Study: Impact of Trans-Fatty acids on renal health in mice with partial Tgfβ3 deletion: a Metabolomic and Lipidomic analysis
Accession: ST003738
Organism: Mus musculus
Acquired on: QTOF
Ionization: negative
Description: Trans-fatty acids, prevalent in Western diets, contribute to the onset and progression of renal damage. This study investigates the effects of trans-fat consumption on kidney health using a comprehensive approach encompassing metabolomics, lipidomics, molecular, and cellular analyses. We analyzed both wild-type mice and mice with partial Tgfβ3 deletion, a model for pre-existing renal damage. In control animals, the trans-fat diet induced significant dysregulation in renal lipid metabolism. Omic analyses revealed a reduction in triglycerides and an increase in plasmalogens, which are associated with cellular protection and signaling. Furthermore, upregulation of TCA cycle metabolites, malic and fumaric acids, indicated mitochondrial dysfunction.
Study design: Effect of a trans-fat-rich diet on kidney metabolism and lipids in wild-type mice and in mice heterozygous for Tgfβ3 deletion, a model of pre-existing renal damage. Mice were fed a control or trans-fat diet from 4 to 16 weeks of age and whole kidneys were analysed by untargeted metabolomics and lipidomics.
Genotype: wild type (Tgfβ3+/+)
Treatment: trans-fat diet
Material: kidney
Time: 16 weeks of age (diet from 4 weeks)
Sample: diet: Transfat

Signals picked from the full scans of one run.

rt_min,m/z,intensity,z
15.53,878.591,1.8e4,-
15.54,888.467,4.0e3,1
15.59,879.594,9.2e3,-
15.59,979.451,4.3e3,-
15.59,165.041,3.9e3,-
15.61,223.028,3.2e4,-
15.61,911.462,1.7e4,-
15.61,897.486,4.7e3,1
15.63,766.542,6.7e5,1
15.63,834.527,4.7e4,1
15.63,912.467,2.4e4,1
15.63,902.513,8.4e3,1
15.64,91.022,4.8e3,-
15.64,896.494,3.6e3,-
15.66,980.455,6.6e3,-
15.68,239.060,8.9e3,-
15.69,224.029,6.6e3,-
15.74,811.533,3.6e4,-
15.79,810.530,8.1e4,-
15.79,832.510,5.2e3,-
15.83,764.581,1.9e4,1
15.83,812.539,1.0e4,-
15.84,808.605,6.8e3,-
15.84,911.564,5.7e3,-
15.84,922.578,4.9e3,1
15.86,830.593,1.3e5,1
15.86,814.595,4.7e3,-
15.88,898.578,7.1e3,1
15.89,854.593,9.7e4,1
15.96,978.131,5.5e3,-
16.01,700.529,2.4e4,1
16.06,976.131,7.3e3,1
16.09,702.539,4.1e3,1
16.09,816.654,4.0e3,1
16.09,862.657,3.8e3,1
16.11,838.596,4.0e4,-
16.14,886.606,4.3e3,-
16.18,839.600,2.0e4,-
16.18,1005.052,3.8e3,2
16.28,772.398,5.5e3,-
16.29,782.426,3.6e3,1
16.31,803.628,1.8e4,1
16.39,774.545,1.0e5,1
16.39,842.531,6.2e3,1
16.43,792.557,2.4e4,1
16.43,920.472,3.6e3,-
16.44,806.591,1.9e4,-
16.48,878.603,4.8e4,1
16.48,790.597,4.5e4,1
16.51,807.594,8.5e3,-
16.56,792.599,6.9e3,-
16.56,819.535,3.7e3,1
16.58,726.544,2.0e4,-
16.58,813.549,3.5e3,-
16.59,750.546,1.2e5,1
16.59,856.605,1.6e4,1
16.61,896.474,4.1e3,1
16.63,744.555,1.8e4,1
16.63,818.532,7.4e3,-
16.64,727.547,8.5e3,-
16.68,881.610,6.6e3,-
16.71,728.554,3.6e3,-
16.74,837.552,6.0e3,-
16.78,840.607,6.1e3,1
16.81,798.414,8.0e3,1
16.81,788.385,4.6e3,1
16.81,779.489,4.1e3,1
16.84,808.442,6.2e3,1
16.86,794.569,8.2e3,1
16.98,789.548,9.7e3,-
16.99,864.612,1.1e4,1
17.03,788.545,2.1e4,-
17.06,829.645,3.7e4,1
17.06,900.594,3.8e3,-
17.08,832.608,5.4e4,1
17.13,309.963,1.3e4,-
17.13,904.618,6.0e3,1
17.21,849.669,3.5e3,1
17.23,1016.725,6.3e3,1
17.28,784.443,4.7e3,1
17.28,764.385,4.4e3,1
17.28,828.657,3.8e3,-
17.29,774.414,7.4e3,1
17.34,776.560,1.8e4,1
17.38,892.619,2.1e4,1
17.41,606.039,5.4e3,-
17.44,855.660,2.3e4,1
17.54,763.505,5.2e3,1
17.56,664.589,1.9e4,1
17.59,281.008,4.2e3,-
17.61,728.559,6.9e3,1
17.66,888.623,9.8e3,1
17.68,858.623,4.0e3,1
17.76,790.401,8.3e3,1
17.79,800.429,1.2e4,1
17.79,781.505,5.7e3,1
17.81,792.399,5.2e3,1
17.84,810.456,1.1e4,1
17.84,814.400,7.6e3,1
17.84,805.504,5.7e3,1
